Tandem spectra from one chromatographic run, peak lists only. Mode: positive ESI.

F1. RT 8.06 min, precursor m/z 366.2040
[123.085,32%] [138.023,54%] [138.096,21%] [140.038,6%] [154.055,6%] [198.119,18%] [206.088,7%] [206.124,5%] [208.103,5%] [216.109,8%] [224.100,45%] [225.103,7%] [226.115,10%] [234.083,41%] [234.121,100%] [235.087,7%] [235.124,17%] [242.111,30%] [243.114,4%] [244.125,6%] [252.096,21%] [270.107,20%] [302.185,6%] [320.197,47%] [321.199,10%] [330.181,11%] [348.192,15%] [366.203,15%]

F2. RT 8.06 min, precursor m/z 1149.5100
[123.084,27%] [138.023,28%] [138.095,14%] [234.120,7%] [242.109,6%] [608.236,7%] [610.252,6%] [612.233,5%] [614.247,9%] [625.274,4%] [658.238,8%] [678.317,10%] [694.312,47%] [695.316,22%] [696.327,52%] [697.331,20%] [698.332,5%] [722.307,13%] [723.311,6%] [740.319,100%] [741.323,51%] [742.325,15%] [767.306,5%] [784.311,38%] [785.316,41%] [786.319,18%] [787.320,42%] [788.322,12%]

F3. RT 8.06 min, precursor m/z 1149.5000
[421.130,7%] [543.195,8%] [608.237,17%] [609.243,11%] [610.250,18%] [611.255,10%] [612.232,15%] [613.236,6%] [614.246,17%] [615.251,7%] [623.260,14%] [625.276,25%] [626.278,11%] [678.316,12%] [694.312,100%] [695.316,48%] [696.326,60%] [697.331,26%] [722.307,13%] [723.311,7%] [740.319,19%] [741.320,13%] [767.308,8%] [769.306,11%] [785.318,15%] [786.321,9%] [787.319,28%] [788.323,7%]

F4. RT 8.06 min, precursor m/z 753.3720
[388.185,100%] [389.188,25%] [390.190,4%] [709.350,2%] [753.378,42%]

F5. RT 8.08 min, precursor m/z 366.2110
[123.083,39%] [138.022,59%] [138.094,25%] [139.025,4%] [140.037,6%] [154.053,7%] [198.117,21%] [206.085,8%] [206.122,5%] [208.101,5%] [216.107,8%] [224.097,54%] [225.100,8%] [226.112,11%] [234.081,46%] [234.118,100%] [235.084,7%] [235.121,19%] [242.108,33%] [243.111,5%] [244.123,7%] [252.092,26%] [270.103,21%] [302.182,6%] [320.193,52%] [321.196,12%] [330.177,12%] [348.188,16%]

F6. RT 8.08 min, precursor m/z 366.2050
[112.042,6%] [123.083,10%] [136.042,2%] [138.022,100%] [138.094,27%] [138.124,2%] [139.025,8%] [139.097,3%] [140.037,9%] [154.053,7%] [164.038,2%] [198.117,5%] [206.086,4%] [224.097,8%] [234.082,3%] [234.118,12%] [235.122,2%] [242.108,4%]

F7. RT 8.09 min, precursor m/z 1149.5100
[112.042,12%] [123.083,24%] [138.022,100%] [138.095,37%] [140.037,8%] [154.054,6%] [608.230,18%] [609.236,10%] [610.245,16%] [612.224,10%] [614.241,9%] [623.253,9%] [625.268,15%] [626.275,8%] [654.238,11%] [678.310,9%] [694.307,68%] [695.310,32%] [696.320,38%] [697.325,17%] [698.325,6%] [722.301,10%] [740.310,9%] [741.316,8%] [767.300,6%] [769.301,7%] [785.311,13%] [787.310,20%]

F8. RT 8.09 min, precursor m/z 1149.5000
[439.286,1%] [442.117,1%] [694.304,2%] [696.320,1%] [722.295,1%] [731.384,1%] [740.313,2%] [769.337,1%] [784.300,21%] [784.421,1%] [785.305,18%] [786.307,4%] [786.337,1%] [787.309,8%] [788.294,1%] [788.312,2%] [809.511,1%] [934.594,1%] [935.599,1%] [974.385,1%] [1132.473,1%] [1133.479,1%] [1134.478,1%] [1134.546,1%] [1149.490,100%]

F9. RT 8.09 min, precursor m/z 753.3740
[388.178,100%] [389.182,27%] [390.182,5%] [663.331,5%] [709.339,40%] [710.341,17%] [711.342,3%] [727.347,3%] [737.331,7%] [753.367,76%]

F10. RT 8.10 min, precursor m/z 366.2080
[112.041,5%] [123.082,9%] [126.057,2%] [136.040,2%] [138.021,100%] [138.093,28%] [139.024,8%] [139.097,3%] [140.035,6%] [154.052,7%] [164.037,2%] [198.115,4%] [206.084,4%] [224.095,9%] [234.079,3%] [234.116,11%] [235.119,2%] [242.106,3%]

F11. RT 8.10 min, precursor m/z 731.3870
[110.098,2%] [112.041,1%] [123.083,1%] [138.020,8%] [138.093,3%] [139.022,1%] [366.199,1%] [369.210,9%] [370.211,1%] [388.179,2%] [530.284,3%] [531.286,1%] [575.232,2%] [593.247,1%] [685.380,1%] [694.300,1%] [695.365,2%] [696.369,1%] [713.377,21%] [714.380,10%] [715.384,3%] [716.389,1%] [731.388,100%]

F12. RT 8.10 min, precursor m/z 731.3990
[202.110,10%] [366.196,16%] [368.225,6%] [369.209,34%] [388.179,19%] [446.260,8%] [470.261,8%] [488.271,7%] [512.272,21%] [513.276,6%] [530.282,52%] [531.286,17%] [547.238,6%] [557.218,14%] [575.230,26%] [576.234,8%] [593.241,8%] [667.367,10%] [677.351,11%] [678.355,7%] [685.378,25%] [686.382,11%] [695.362,42%] [696.366,22%] [697.369,7%] [713.374,100%] [714.377,47%] [715.381,14%]

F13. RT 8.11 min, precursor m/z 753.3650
[230.084,6%] [292.084,24%] [293.089,3%] [326.178,22%] [327.182,4%] [370.169,8%] [388.180,100%] [389.183,23%] [390.184,5%] [552.267,9%] [553.274,3%] [647.339,4%] [663.334,64%] [664.336,22%] [665.340,5%] [673.316,2%] [681.345,21%] [682.348,8%] [691.329,12%] [691.369,6%] [692.330,5%] [692.371,3%] [709.340,31%] [710.343,12%] [711.347,3%] [735.357,5%] [736.362,3%] [753.370,21%]

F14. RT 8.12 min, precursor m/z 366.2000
[123.083,2%] [138.021,1%] [138.094,1%] [224.097,1%] [226.112,1%] [234.081,1%] [234.118,2%] [252.092,1%] [270.103,3%] [288.114,1%] [320.193,7%] [321.196,2%] [330.177,1%] [348.189,10%] [349.191,3%] [366.204,100%]

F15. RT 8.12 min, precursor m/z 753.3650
[123.083,14%] [138.022,3%] [320.193,2%] [326.180,2%] [348.189,3%] [366.200,48%] [367.204,11%] [388.182,100%] [389.184,25%] [390.188,5%] [663.336,4%] [681.349,3%] [709.343,37%] [710.346,14%] [711.350,3%] [737.338,5%] [738.344,2%] [753.370,16%]

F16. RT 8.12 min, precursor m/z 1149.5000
[421.127,4%] [608.232,7%] [609.236,4%] [610.246,7%] [612.229,4%] [614.241,7%] [625.270,5%] [658.233,6%] [678.311,11%] [679.313,5%] [694.307,50%] [695.310,24%] [696.321,52%] [697.325,23%] [698.328,6%] [722.301,16%] [723.304,8%] [738.299,3%] [739.308,3%] [740.313,100%] [741.316,54%] [742.318,15%] [767.299,3%] [784.305,38%] [785.309,31%] [786.312,13%] [787.312,32%] [788.314,8%]

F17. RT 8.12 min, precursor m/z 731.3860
[123.084,12%] [138.022,19%] [138.095,18%] [154.054,15%] [174.119,19%] [198.118,36%] [202.114,22%] [208.103,10%] [224.099,25%] [226.114,13%] [234.081,10%] [234.119,18%] [240.130,17%] [242.109,12%] [244.125,18%] [245.160,26%] [320.197,10%] [356.195,46%] [368.233,33%] [424.261,10%] [442.270,35%] [452.257,14%] [470.266,100%] [471.271,30%] [694.309,26%] [695.313,16%] [696.325,23%] [697.326,13%]

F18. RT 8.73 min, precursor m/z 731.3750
[102.035,7%] [111.021,7%] [268.119,5%] [348.181,22%] [349.185,6%] [366.192,100%] [367.195,23%] [368.203,5%] [446.254,10%] [512.265,8%] [530.278,13%] [557.213,6%] [575.224,17%] [576.231,7%] [593.237,5%] [649.352,6%] [667.361,12%] [677.346,14%] [678.350,6%] [685.372,17%] [686.376,7%] [695.357,53%] [696.360,24%] [697.365,7%] [713.367,71%] [714.371,33%] [715.373,10%] [731.377,32%]

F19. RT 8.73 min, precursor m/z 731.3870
[123.081,10%] [202.108,12%] [224.092,11%] [234.113,12%] [242.103,7%] [244.119,10%] [270.097,10%] [320.186,29%] [321.189,7%] [348.182,24%] [366.193,100%] [367.195,26%] [374.126,7%] [428.244,10%] [442.262,9%] [444.276,7%] [470.256,16%] [512.267,8%] [529.221,8%] [547.231,8%] [557.214,8%] [649.352,8%] [667.363,8%] [677.345,15%] [678.350,8%] [695.355,15%] [696.359,7%] [713.367,8%]

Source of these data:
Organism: Fungi
Instrument: Xevo G2-S QTof
Study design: Metabolomic profiling of a collection of fungal isolates from the Brazilian Amazon, analysed by LC-MS for molecular networking. No experimental groups or comparisons are defined.
Method: Xevo G2-S QTof
Setting: Brazilian Amazon
Title: Metabolomic data of Fungus from Brazilian amazon
Repository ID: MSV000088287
